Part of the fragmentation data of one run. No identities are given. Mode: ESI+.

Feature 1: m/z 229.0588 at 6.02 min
         m/e    abundance
=========================
     84.0809            4
    115.0504            7
    183.1126           28
    229.0589          100

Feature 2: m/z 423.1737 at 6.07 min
         m/e    abundance
=========================
    102.0372            7
    103.0391            5
    126.0552            8
    131.0640           16
    149.0747           70
    154.0868            4
    180.0655           22
    198.0762            5
    213.1233            6
    261.1259            6
    275.1058            5
    293.1166          100
    310.1756            5
    405.1700           37

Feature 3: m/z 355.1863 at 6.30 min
         m/e    abundance
=========================
     86.0967           12
     97.0284           11
     98.0603           12
    139.0865           15
    166.1225            6
    167.0817           12
    190.0529           13
    194.1176           55
    211.1443          100
    212.1283           56
    309.1812           79
    319.1651           79
    337.1760            6
    355.1841           84

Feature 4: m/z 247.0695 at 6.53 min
         m/e    abundance
=========================
    159.0539            4
    229.0586          100
    247.0705           23

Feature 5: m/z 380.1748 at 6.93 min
         m/e    abundance
=========================
     84.9600            8
    321.1367           10
    339.1481           46
    357.1587          100

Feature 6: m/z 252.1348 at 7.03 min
         m/e    abundance
=========================
     76.0042            5
     76.0090            5
    104.1072           23
    148.0398           50
    174.0913            7
    190.0502          100
    220.0972            7

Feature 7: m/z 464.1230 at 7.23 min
         m/e    abundance
=========================
     98.9755           28
    116.9860           22
    134.9963           13
    257.0492            9
    275.0587           19
    287.0590           47
    305.0695           51
    317.0700           11
    347.0804           39
    365.0910           40
    395.1020           38
    413.1122           46
    423.0964           83
    441.1074          100

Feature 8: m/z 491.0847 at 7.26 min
         m/e    abundance
=========================
     86.9124            6
     89.9047            5
    166.9626            9
    220.7981            6
    222.8435            8
    251.7911            7
    293.1722            9
    297.0403           12
    325.0369           11
    339.0525           27
    361.1259           84
    363.1970            7
    397.0582          100
    445.0747           25

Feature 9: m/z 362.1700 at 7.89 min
         m/e    abundance
=========================
    120.0808          100
    127.0866           32
    155.0815           11
    166.0862           36
    197.0919           65

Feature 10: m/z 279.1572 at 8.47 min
         m/e    abundance
=========================
     80.9481            7
    149.0237            6
    163.0392            7
    191.0342            8
    193.0497           11
    235.0606            3
    247.0244           23
    261.0397           60
    279.1569          100

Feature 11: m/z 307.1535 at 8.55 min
         m/e    abundance
=========================
    261.0393           40
    289.0347            2
    307.1520          100

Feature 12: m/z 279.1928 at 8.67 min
         m/e    abundance
=========================
     80.9480           10
    108.9490            1
    123.0659            1
    149.0233            7
    164.1946            1
    229.2388            2
    229.2635            2
    261.0392           19
    279.1925          100

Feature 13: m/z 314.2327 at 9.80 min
         m/e    abundance
=========================
    165.9938            4
    273.1462          100
    314.2322           14

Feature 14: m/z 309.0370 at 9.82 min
         m/e    abundance
=========================
    263.0819           14
    281.0920            8
    291.1571            3
    297.7501            2
    309.0367          100

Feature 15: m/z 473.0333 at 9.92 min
         m/e    abundance
=========================
    329.0339           10
    347.0444          100
    365.0552           34
    408.9908           17
    427.0010           14

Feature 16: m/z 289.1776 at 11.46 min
         m/e    abundance
=========================
     90.9768           12
    180.1746            1
    220.9350            4
    226.1805           27
    289.1774          100

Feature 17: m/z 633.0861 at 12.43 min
         m/e    abundance
=========================
    261.0395          100
    269.0453           12
    453.0597           16
    481.0555            6
    513.0809           31
    557.0734            5
    588.0847            4
    633.0839           24

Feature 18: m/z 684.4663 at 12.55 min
         m/e    abundance
=========================
     86.0967           52
    157.1339            4
    181.1337           68
    185.1298           10
    209.1287          100
    215.1399           10
    268.1660            5
    294.2180            5
    322.2128           70
    381.2507           12
    393.2498           37
    589.3722           60
    607.3838            9

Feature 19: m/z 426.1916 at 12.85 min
         m/e    abundance
=========================
    112.8634            3
    140.0683           16
    180.0271           32
    336.1567           11
    426.1915          100

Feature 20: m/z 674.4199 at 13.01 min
         m/e    abundance
=========================
    126.0247           11
    127.0324            6
    185.0983          100
    186.1055           10
    229.0889            5
    230.0959           14
    630.4312           13
    674.4192           17

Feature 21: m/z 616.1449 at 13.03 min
         m/e    abundance
=========================
    215.8737            4
    510.0557            6
    521.0507           16
    535.0679           53
    539.0602           23
    553.0750           46
    571.0891          100

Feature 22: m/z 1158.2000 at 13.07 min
         m/e    abundance
=========================
     85.0257            4
    145.1875            4
    213.2126            5
    383.7572            5
    510.0593            6
    511.0659            6
    521.0563            7
    535.0646           48
    539.0596           19
    553.0762           28
    571.0883          100
    739.3755            5

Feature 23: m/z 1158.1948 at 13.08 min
         m/e    abundance
=========================
     96.1184            7
    111.8511            5
    126.9525            5
    535.0649           38
    539.0615           13
    553.0734           25
    571.0868          100
    900.6702            7

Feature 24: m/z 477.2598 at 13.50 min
         m/e    abundance
=========================
    157.1012           31
    185.1324           80
    209.1327           58
    211.1120           32
    213.1276           95
    237.1277           59
    241.1223           41
    263.1067           67
    265.1226          100
    306.1487           69
    316.1335           29
    318.1495           35
    334.1434           35
    336.1597           45

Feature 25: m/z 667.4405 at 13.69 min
         m/e    abundance
=========================
     86.0965           43
    181.1334           63
    185.1654           14
    209.1284          100
    213.1603            7
    294.2164            5
    322.2125           65
    393.2854           17
    421.2828           28
    617.4030           14

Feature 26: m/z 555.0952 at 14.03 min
         m/e    abundance
=========================
    140.0683            6
    467.0746            6
    495.0720           19
    523.0663          100
    555.0964           16

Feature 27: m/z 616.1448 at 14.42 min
         m/e    abundance
=========================
    485.0510           14
    496.0396            6
    511.0652            8
    516.0679            4
    528.0728            6
    541.0427            6
    556.0642           41
    571.0875          100

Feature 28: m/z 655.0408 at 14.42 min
         m/e    abundance
=========================
    562.9936           18
    609.0322           16
    627.0455          100
    645.0549           14

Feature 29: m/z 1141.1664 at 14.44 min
         m/e    abundance
=========================
    485.0511           14
    496.0425            5
    511.0654            8
    513.0453            5
    516.0687            4
    528.0696            6
    541.0403           10
    556.0640           35
    571.0874          100

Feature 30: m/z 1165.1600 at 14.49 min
         m/e    abundance
=========================
    593.0690           76
    594.0728          100
    595.0752           65
    596.0742            5

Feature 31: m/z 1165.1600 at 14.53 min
         m/e    abundance
=========================
    593.0694           93
    594.0737          100
    595.0751           78

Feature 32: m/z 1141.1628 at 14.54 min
         m/e    abundance
=========================
    485.0509           14
    511.0664            8
    525.0463            4
    528.0678            5
    541.0390           10
    556.0638           35
    571.0875          100

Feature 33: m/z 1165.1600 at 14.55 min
         m/e    abundance
=========================
    593.0686           83
    594.0723          100
    595.0769           62

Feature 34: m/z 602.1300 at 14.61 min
         m/e    abundance
=========================
    393.2447            5
    454.0636            4
    485.0484           17
    503.8024            4
    510.0556            5
    528.0662            6
    541.0352            5
    556.0634           54
    561.0386           31
    571.0881          100

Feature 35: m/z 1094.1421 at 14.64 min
         m/e    abundance
=========================
    455.0751            4
    465.0598            8
    483.0697           10
    493.0557            7
    511.0663           19
    539.0608          100

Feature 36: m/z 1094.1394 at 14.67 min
         m/e    abundance
=========================
    455.0758            6
    465.0573            7
    483.0716           11
    493.0559            6
    511.0672           18
    539.0610          100

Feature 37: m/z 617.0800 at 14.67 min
         m/e    abundance
=========================
    261.0393          100
    481.0545            9
    497.0496            4
    509.0483            6
    525.0454           25
    555.0922           10
    557.0711           17
    572.0897           20
    585.0685            7
    617.0882            5

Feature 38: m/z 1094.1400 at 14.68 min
         m/e    abundance
=========================
    465.0600           10
    483.0707           10
    493.0559            7
    511.0656           21
    539.0607          100

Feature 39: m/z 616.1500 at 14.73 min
         m/e    abundance
=========================
    485.0502           17
    511.0671            5
    541.0403            6
    556.0639           35
    571.0880          100

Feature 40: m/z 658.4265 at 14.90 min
         m/e    abundance
=========================
    127.0323           40
    185.0978           22
    186.1057           76
    230.0961          100
    522.3921            4
    578.4146           41
    614.4353           12
    622.4028            7

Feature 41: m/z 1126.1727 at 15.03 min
         m/e    abundance
=========================
    431.0585            4
    465.0610            4
    511.0669           14
    539.0617          100
    571.0867           15

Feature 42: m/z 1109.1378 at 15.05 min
         m/e    abundance
=========================
     91.9099            5
    224.2810            4
    539.0609           51
    554.0483          100
    569.0712           94
    815.6024            5
   1018.1097            5

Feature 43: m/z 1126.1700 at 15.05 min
         m/e    abundance
=========================
    483.0717            6
    511.0652           21
    539.0612          100
    571.0840           13

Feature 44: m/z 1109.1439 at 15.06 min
         m/e    abundance
=========================
    317.8284            4
    340.9528            5
    357.8089            4
    358.3730            5
    511.0675            8
    527.2560            4
    539.0624           52
    554.0480           87
    569.0716          100
    569.9479            5
    839.4379            5
    906.9721            5
    972.3862            5

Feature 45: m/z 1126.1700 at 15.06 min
         m/e    abundance
=========================
    493.0574            6
    511.0672           19
    539.0606          100
    571.0870           15
   1122.9618            4

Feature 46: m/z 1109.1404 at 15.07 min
         m/e    abundance
=========================
    326.9973            5
    385.4020            5
    511.0628           20
    539.0585           61
    554.0473           93
    565.4050            5
    569.0720          100
    623.2064            5
    702.1702            5
    703.8673            6

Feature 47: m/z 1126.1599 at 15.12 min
         m/e    abundance
=========================
    493.0535            4
    511.0642           16
    539.0611          100
    571.0872           11

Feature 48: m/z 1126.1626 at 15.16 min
         m/e    abundance
=========================
    465.0646            5
    511.0650           22
    539.0609          100
    553.0847            5
    571.0878           19

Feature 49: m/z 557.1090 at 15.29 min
         m/e    abundance
=========================
    243.0645            7
    257.0798            2
    286.0835            5
    484.0755            3
    496.0780            3
    508.0818            3
    510.0601            3
    511.0645           14
    512.0697            5
    526.0890            4
    539.1010           11
    540.0640           12
    542.0511            4
    557.1089          100

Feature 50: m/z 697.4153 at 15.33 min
         m/e    abundance
=========================
    102.0476            3
    121.0118            3
    138.8174            3
    472.5230            4
    551.3441           11
    569.3566            7
    679.4019           14
    697.4159          100

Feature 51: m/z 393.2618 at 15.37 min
         m/e    abundance
=========================
    329.0333            3
    347.0443           43
    365.0542           12
    393.2615          100

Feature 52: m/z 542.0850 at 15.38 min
         m/e    abundance
=========================
    101.8809            4
    104.1070           20
    114.9485            5
    175.0381            5
    266.3293            5
    304.7005            4
    308.2067            4
    325.3215            4
    483.2383            9
    496.0721           30
    498.0831            6
    519.5351            5
    524.0692           39
    542.0803          100

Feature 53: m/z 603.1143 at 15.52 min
         m/e    abundance
=========================
    503.0282            6
    513.0425            5
    516.0291           14
    531.0566           41
    539.0622            4
    541.0438            7
    549.0650           36
    556.0656           36
    571.0878          100
    595.2554            4
    603.1187            5

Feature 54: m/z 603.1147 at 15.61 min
         m/e    abundance
=========================
    445.0204            4
    456.0135            5
    485.0538            5
    499.0276            9
    503.0283            4
    516.0339           12
    531.0547           44
    541.0369            5
    549.0660           42
    556.0645           38
    571.0878          100
    603.1100           11

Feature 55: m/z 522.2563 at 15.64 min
         m/e    abundance
=========================
     88.0393            3
     95.0858            2
    124.9376           23
    142.9480            9
    155.0104            3
    167.9800           44
    185.9896           19
    204.8197            2
    270.2020            3
    337.2733           11
    350.9203            3
    461.2040           23
    479.2151            5
    522.2572          100

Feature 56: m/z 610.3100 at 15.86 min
         m/e    abundance
=========================
     86.0965           30
    146.9819          100
    337.2731           35
    359.2567            5
    483.2487           83
    542.3226          100

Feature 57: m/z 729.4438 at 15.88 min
         m/e    abundance
=========================
    275.8880            4
    418.0567            5
    431.2152           10
    543.2444            5
    559.2740           45
    729.4426          100

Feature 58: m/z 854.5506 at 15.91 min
         m/e    abundance
=========================
     81.0701            4
     86.0965           31
    146.9818           94
    337.2742           44
    359.2538            4
    483.2484           73
    542.3221          100

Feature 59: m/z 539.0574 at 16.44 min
         m/e    abundance
=========================
    113.9442            3
    208.0532            3
    384.0987            4
    427.0835           11
    441.0531            4
    455.0775           23
    465.0591           27
    483.0703           29
    493.0569           26
    495.0715           13
    496.0780           14
    511.0656           57
    521.0513            6
    539.0558          100

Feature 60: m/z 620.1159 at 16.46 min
         m/e    abundance
=========================
    531.0687           12
    548.0714          100
    549.0795            5
    561.0788            4
    579.0899           28

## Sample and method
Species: Fusarium culmorum
Instrument: Q-Exactive
Preparation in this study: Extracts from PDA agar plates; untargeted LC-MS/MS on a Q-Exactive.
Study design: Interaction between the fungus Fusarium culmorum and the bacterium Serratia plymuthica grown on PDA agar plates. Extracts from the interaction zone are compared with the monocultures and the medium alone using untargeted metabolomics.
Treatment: monoculture
Medium: PDA agar
Dataset: Fusarium - Serratia Interaction
Repository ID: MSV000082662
